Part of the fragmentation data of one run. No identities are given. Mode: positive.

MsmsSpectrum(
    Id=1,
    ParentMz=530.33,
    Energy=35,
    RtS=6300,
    mass_to_charge=[512.53, 396.24, 395.29, 394.24, 393.19],
    height=[0.03, 0.64, 0.44, 1.00, 0.69]
)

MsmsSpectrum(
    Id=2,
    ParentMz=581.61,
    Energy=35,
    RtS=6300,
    mass_to_charge=[581.49, 564.48, 563.43, 535.18, 524.84, 523.32, 521.33, 507.37, 493.38, 477.37, 467.39, 465.31, 463.33, 451.30, 447.31, 435.33, 423.44, 417.22, 409.33, 407.32, 395.23, 393.24, 381.25, 379.37, 377.29, 373.27, 359.15, 353.34, 351.28, 349.42, 337.24, 335.31, 325.39, 323.22, 311.16, 309.13],
    height=[0.29, 0.18, 0.88, 0.33, 0.15, 0.62, 1.00, 0.28, 0.61, 0.31, 0.25, 0.27, 0.36, 0.22, 0.27, 0.27, 0.29, 0.19, 0.26, 0.15, 0.21, 0.21, 0.16, 0.31, 0.16, 0.28, 0.28, 0.16, 0.22, 0.25, 0.23, 0.16, 0.16, 0.17, 0.19, 0.16]
)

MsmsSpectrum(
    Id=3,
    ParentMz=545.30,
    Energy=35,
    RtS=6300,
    mass_to_charge=[527.39, 526.46, 517.41, 513.26, 509.07, 501.27, 500.43, 499.36, 497.99, 487.43, 485.32, 467.26, 457.34, 455.07, 445.44, 415.23, 413.27, 411.06, 409.24, 397.30, 385.19, 357.22, 355.19, 353.14, 349.15, 283.20, 281.26, 254.89],
    height=[0.14, 0.05, 0.02, 0.02, 0.02, 0.03, 0.02, 0.03, 0.02, 0.17, 0.05, 0.03, 0.07, 0.02, 0.04, 0.03, 0.05, 0.59, 1.00, 0.03, 0.02, 0.03, 0.02, 0.02, 0.03, 0.03, 0.03, 0.03]
)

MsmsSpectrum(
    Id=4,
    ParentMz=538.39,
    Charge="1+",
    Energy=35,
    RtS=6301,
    mass_to_charge=[524.21, 521.31, 520.49, 511.54, 510.18, 507.15, 503.29, 489.25, 487.03, 482.12, 480.10, 478.30, 476.45, 450.30, 438.33, 437.19, 434.96, 432.46, 421.36, 420.53, 418.25, 412.03, 411.35, 408.22, 407.19, 406.39, 404.23, 370.55, 309.54, 300.42, 299.21, 283.41, 282.40, 281.29, 265.29, 241.29],
    height=[0.03, 0.15, 0.18, 0.03, 0.08, 0.28, 0.06, 0.16, 0.05, 0.04, 0.10, 0.25, 0.06, 0.11, 0.06, 0.04, 0.04, 0.04, 0.03, 0.03, 0.04, 0.05, 0.03, 0.08, 0.07, 0.04, 0.04, 0.04, 0.05, 0.04, 0.19, 0.07, 0.24, 1.00, 0.04, 0.06]
)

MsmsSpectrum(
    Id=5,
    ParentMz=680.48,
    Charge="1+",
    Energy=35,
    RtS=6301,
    mass_to_charge=[680.81, 663.51, 662.49, 661.41, 648.47, 645.01, 631.02, 621.69, 620.43, 619.24, 617.13, 606.47, 599.64, 592.44, 591.65, 579.43, 563.25, 548.22, 532.43, 520.36, 515.98, 508.20, 504.69, 493.51, 463.26, 450.35, 449.55, 448.24, 434.35, 422.63, 407.54, 376.24, 320.41, 309.09, 295.22, 283.36],
    height=[0.13, 0.09, 1.00, 0.29, 0.08, 0.06, 0.12, 0.08, 0.32, 0.19, 0.05, 0.15, 0.10, 0.11, 0.14, 0.07, 0.10, 0.10, 0.06, 0.11, 0.10, 0.05, 0.14, 0.07, 0.18, 0.07, 0.10, 0.09, 0.16, 0.10, 0.11, 0.07, 0.10, 0.07, 0.06, 0.07]
)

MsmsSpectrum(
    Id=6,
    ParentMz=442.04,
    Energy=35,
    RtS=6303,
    mass_to_charge=[424.66, 396.01, 385.91, 367.76, 305.62, 299.28, 229.31, 144.02],
    height=[0.11, 1.00, 0.09, 0.16, 0.21, 0.06, 0.09, 0.16]
)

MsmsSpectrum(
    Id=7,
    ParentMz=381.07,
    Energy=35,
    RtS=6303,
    mass_to_charge=[363.20, 353.71, 353.06, 345.07, 334.83, 322.90, 302.93, 295.05, 290.34, 289.55, 284.59, 239.20, 209.86, 144.91],
    height=[0.04, 0.02, 0.07, 0.05, 0.07, 0.02, 0.02, 0.03, 0.10, 1.00, 0.06, 0.03, 0.04, 0.03]
)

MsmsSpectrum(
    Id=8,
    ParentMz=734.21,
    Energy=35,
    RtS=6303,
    mass_to_charge=[716.16, 698.04, 696.33, 687.82, 675.02, 674.05, 668.03, 655.84, 654.62, 644.20, 636.44, 629.93, 627.34, 622.20, 613.48, 586.29, 583.92, 576.84, 572.32, 568.17, 563.60, 554.37, 540.11, 522.03, 517.53, 485.89, 466.12, 463.84, 425.91, 421.16, 420.01, 402.27, 398.18, 354.08, 271.15, 237.85],
    height=[1.00, 0.26, 0.17, 0.04, 0.09, 0.06, 0.13, 0.10, 0.04, 0.05, 0.08, 0.12, 0.04, 0.09, 0.04, 0.03, 0.10, 0.06, 0.05, 0.07, 0.08, 0.04, 0.05, 0.04, 0.05, 0.05, 0.04, 0.07, 0.07, 0.05, 0.06, 0.05, 0.06, 0.17, 0.05, 0.03]
)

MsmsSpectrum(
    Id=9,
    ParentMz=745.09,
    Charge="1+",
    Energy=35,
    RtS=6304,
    mass_to_charge=[721.56, 720.77, 703.95, 673.97, 571.90],
    height=[0.13, 0.02, 1.00, 0.04, 0.03]
)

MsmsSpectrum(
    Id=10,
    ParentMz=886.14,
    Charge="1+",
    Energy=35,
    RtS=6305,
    mass_to_charge=[868.04, 850.02, 842.07, 832.16, 824.08, 800.08, 766.02, 764.87, 764.06, 754.00, 710.11, 705.02, 703.98, 673.95, 667.96, 659.88, 630.05, 618.03, 599.98, 572.91, 571.97, 553.91, 527.97, 506.03, 488.16, 486.04, 468.09, 450.04, 438.15, 426.05, 410.01, 398.10, 396.10, 384.05, 341.98, 325.07],
    height=[0.03, 0.03, 0.45, 0.14, 0.04, 0.45, 0.06, 0.15, 0.04, 0.08, 0.06, 0.10, 1.00, 0.02, 0.03, 0.02, 0.02, 0.11, 0.03, 0.03, 0.12, 0.05, 0.03, 0.29, 0.02, 0.20, 0.03, 0.05, 0.04, 0.10, 0.05, 0.03, 0.02, 0.08, 0.09, 0.03]
)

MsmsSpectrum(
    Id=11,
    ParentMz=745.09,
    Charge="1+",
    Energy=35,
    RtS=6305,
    mass_to_charge=[722.83, 721.99, 704.92, 704.21, 699.98, 674.91, 600.77],
    height=[0.07, 0.11, 1.00, 0.20, 0.07, 0.05, 0.02]
)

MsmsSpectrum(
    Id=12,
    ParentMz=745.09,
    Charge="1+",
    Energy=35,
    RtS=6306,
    mass_to_charge=[721.55, 704.01, 703.38, 673.84, 571.97],
    height=[0.16, 1.00, 0.12, 0.05, 0.02]
)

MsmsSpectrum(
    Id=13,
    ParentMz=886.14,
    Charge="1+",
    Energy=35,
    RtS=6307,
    mass_to_charge=[868.13, 850.12, 842.04, 832.10, 800.08, 765.99, 765.01, 764.33, 754.06, 710.08, 705.09, 704.02, 680.04, 673.89, 668.06, 618.12, 599.98, 573.04, 571.99, 553.94, 528.11, 506.05, 488.06, 486.03, 468.09, 450.04, 437.99, 426.12, 410.10, 398.07, 384.00, 342.01, 325.02],
    height=[0.04, 0.04, 0.43, 0.15, 0.42, 0.06, 0.05, 0.04, 0.09, 0.07, 0.09, 1.00, 0.02, 0.02, 0.03, 0.12, 0.02, 0.03, 0.13, 0.04, 0.03, 0.28, 0.02, 0.21, 0.03, 0.06, 0.04, 0.12, 0.06, 0.03, 0.10, 0.10, 0.04]
)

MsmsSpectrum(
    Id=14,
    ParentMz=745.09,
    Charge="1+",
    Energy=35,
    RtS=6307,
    mass_to_charge=[722.54, 721.67, 704.98, 704.21, 699.87, 674.68, 572.93],
    height=[0.14, 0.05, 1.00, 0.19, 0.05, 0.02, 0.03]
)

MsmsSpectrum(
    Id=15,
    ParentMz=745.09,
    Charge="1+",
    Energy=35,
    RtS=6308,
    mass_to_charge=[721.58, 720.64, 703.97, 703.36, 673.83, 571.99],
    height=[0.13, 0.03, 1.00, 0.11, 0.04, 0.03]
)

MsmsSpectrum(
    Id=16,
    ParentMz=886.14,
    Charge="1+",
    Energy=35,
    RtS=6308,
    mass_to_charge=[868.09, 850.11, 842.24, 841.53, 832.10, 800.09, 766.03, 764.97, 754.12, 710.09, 705.06, 704.00, 673.88, 668.00, 617.99, 600.07, 572.92, 571.97, 553.99, 528.02, 506.17, 488.13, 486.00, 468.06, 450.11, 437.90, 426.04, 410.08, 398.06, 384.04, 342.04, 325.11],
    height=[0.03, 0.04, 0.35, 0.05, 0.15, 0.40, 0.06, 0.03, 0.09, 0.04, 0.10, 1.00, 0.03, 0.03, 0.10, 0.02, 0.02, 0.11, 0.04, 0.03, 0.25, 0.03, 0.20, 0.02, 0.05, 0.04, 0.10, 0.04, 0.03, 0.09, 0.09, 0.03]
)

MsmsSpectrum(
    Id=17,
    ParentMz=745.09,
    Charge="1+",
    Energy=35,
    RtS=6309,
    mass_to_charge=[722.83, 722.21, 721.58, 704.93, 704.08, 700.20, 687.02, 674.99, 572.88],
    height=[0.12, 0.05, 0.06, 1.00, 0.21, 0.04, 0.03, 0.06, 0.02]
)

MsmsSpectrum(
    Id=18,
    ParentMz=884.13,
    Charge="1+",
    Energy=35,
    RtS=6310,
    mass_to_charge=[866.05, 840.19, 830.16, 824.96, 823.76, 798.14, 793.92, 776.07, 775.45, 763.89, 704.99, 703.81, 702.07, 504.14, 483.86, 424.08],
    height=[0.12, 0.05, 0.03, 0.03, 0.12, 0.05, 0.07, 0.18, 0.03, 1.00, 0.03, 0.16, 0.09, 0.03, 0.02, 0.02]
)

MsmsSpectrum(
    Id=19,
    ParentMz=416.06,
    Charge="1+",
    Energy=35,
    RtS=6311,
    mass_to_charge=[404.01, 397.56, 394.04, 387.90, 385.94, 384.11, 326.09, 320.14, 302.05, 296.06, 290.12, 289.41, 277.92, 252.02, 233.87, 197.96],
    height=[0.03, 0.08, 0.02, 0.02, 0.03, 0.03, 0.35, 0.31, 0.03, 1.00, 0.09, 0.02, 0.06, 0.37, 0.07, 0.06]
)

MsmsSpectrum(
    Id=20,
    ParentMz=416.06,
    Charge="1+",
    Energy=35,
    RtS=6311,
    mass_to_charge=[322.13, 303.89, 296.10, 292.00, 279.99, 261.94, 253.92, 235.76, 199.98, 173.95],
    height=[0.66, 0.04, 0.06, 0.25, 0.18, 0.02, 1.00, 0.16, 0.20, 0.05]
)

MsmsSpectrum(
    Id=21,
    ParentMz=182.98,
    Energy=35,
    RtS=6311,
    mass_to_charge=[164.97, 141.88],
    height=[0.02, 1.00]
)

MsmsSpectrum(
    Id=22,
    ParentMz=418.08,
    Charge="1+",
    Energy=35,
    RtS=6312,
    mass_to_charge=[388.54, 386.19, 322.10, 303.84, 296.07, 291.96, 279.94, 253.99, 235.94, 231.70, 199.93, 174.02],
    height=[0.12, 0.03, 0.72, 0.08, 0.03, 0.21, 0.18, 1.00, 0.25, 0.03, 0.15, 0.07]
)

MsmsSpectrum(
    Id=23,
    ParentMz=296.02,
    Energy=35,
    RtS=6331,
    mass_to_charge=[277.96, 259.96, 242.06, 236.96, 235.90, 229.95, 218.92, 203.95, 201.86, 199.94, 183.91, 173.97, 169.91],
    height=[1.00, 0.12, 0.02, 0.03, 0.06, 0.03, 0.09, 0.09, 0.04, 0.09, 0.10, 0.13, 0.02]
)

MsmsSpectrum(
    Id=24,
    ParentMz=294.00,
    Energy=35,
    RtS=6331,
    mass_to_charge=[284.50, 276.03, 272.16, 263.56, 257.97, 239.96, 233.96, 216.00, 203.95, 200.07, 197.95, 173.91],
    height=[0.02, 1.00, 0.02, 0.11, 0.08, 0.05, 0.33, 0.04, 0.03, 0.03, 0.05, 0.09]
)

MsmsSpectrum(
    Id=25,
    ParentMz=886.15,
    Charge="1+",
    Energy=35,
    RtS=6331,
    mass_to_charge=[842.65],
    height=[1.00]
)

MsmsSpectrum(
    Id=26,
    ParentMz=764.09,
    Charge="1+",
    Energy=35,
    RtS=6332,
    mass_to_charge=[721.52, 716.39, 704.13, 703.46, 617.88, 572.85, 571.87, 485.97],
    height=[0.03, 0.04, 1.00, 0.09, 0.03, 0.06, 0.08, 0.24]
)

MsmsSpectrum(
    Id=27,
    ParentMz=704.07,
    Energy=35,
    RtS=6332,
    mass_to_charge=[686.05, 685.43, 673.90, 667.94, 656.07, 643.86, 642.05, 618.13, 617.43, 615.16, 614.55, 613.78, 600.07, 589.76, 588.02, 573.07, 571.97, 570.07, 555.03, 553.87, 535.74, 528.02, 523.95, 487.16, 485.97, 469.99, 467.98, 450.04, 438.03, 427.78, 426.13, 410.12, 398.11, 396.16, 384.01, 342.04],
    height=[0.14, 0.04, 0.65, 0.10, 0.24, 0.04, 0.05, 0.20, 0.05, 0.06, 0.05, 0.20, 0.24, 0.11, 0.05, 0.23, 0.77, 0.05, 0.05, 0.18, 0.04, 0.11, 0.05, 0.05, 1.00, 0.06, 0.13, 0.32, 0.13, 0.08, 0.44, 0.17, 0.07, 0.05, 0.36, 0.17]
)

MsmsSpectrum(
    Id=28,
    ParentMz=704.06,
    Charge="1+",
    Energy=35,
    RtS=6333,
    mass_to_charge=[685.98, 673.84, 655.97, 650.48, 642.03, 617.98, 616.85, 613.98, 600.03, 587.93, 573.01, 571.97, 565.48, 555.83, 553.95, 537.04, 527.74, 510.04, 503.06, 497.80, 487.26, 486.12, 470.03, 467.86, 463.95, 461.93, 450.11, 437.94, 427.88, 426.16, 424.02, 410.09, 397.19, 384.12, 341.94, 271.22],
    height=[0.08, 0.41, 0.19, 0.10, 0.04, 0.14, 0.04, 0.18, 0.17, 0.03, 0.19, 0.53, 0.04, 0.04, 0.25, 0.04, 0.06, 0.03, 0.07, 0.04, 0.04, 1.00, 0.12, 0.06, 0.06, 0.12, 0.26, 0.09, 0.09, 0.41, 0.05, 0.12, 0.05, 0.35, 0.16, 0.08]
)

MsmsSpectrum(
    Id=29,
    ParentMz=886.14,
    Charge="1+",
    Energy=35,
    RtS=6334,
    mass_to_charge=[843.12, 833.27, 801.08, 759.06, 755.09, 754.10, 707.07, 705.03, 703.92, 687.38, 657.32, 631.14, 618.78, 614.68, 599.90, 580.19, 573.04, 522.26, 511.02, 507.06, 505.90, 487.11, 486.41, 481.29, 470.67, 457.04, 451.17, 438.11, 426.96, 425.83, 418.88, 415.28, 409.99, 384.48, 343.12, 342.30],
    height=[0.65, 0.10, 0.34, 0.02, 0.07, 0.05, 0.08, 1.00, 0.24, 0.03, 0.03, 0.02, 0.03, 0.02, 0.04, 0.03, 0.13, 0.03, 0.02, 0.27, 0.11, 0.06, 0.08, 0.02, 0.03, 0.03, 0.03, 0.03, 0.09, 0.06, 0.04, 0.04, 0.05, 0.06, 0.08, 0.06]
)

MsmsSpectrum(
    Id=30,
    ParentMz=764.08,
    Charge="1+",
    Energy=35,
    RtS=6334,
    mass_to_charge=[721.44, 704.06, 686.04, 674.21, 673.55, 571.89],
    height=[0.10, 1.00, 0.03, 0.05, 0.04, 0.10]
)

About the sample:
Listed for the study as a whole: Petroselinum crispum, blank sample
MS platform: LTQ-FT (Thermo Fisher Scientific)
Sample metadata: cultivar: Paramount; tissue: shoot; treatment: greenhouse grown, 15N labeled; organism: Petroselinum crispum
Title: LC-MS analysis of parsley
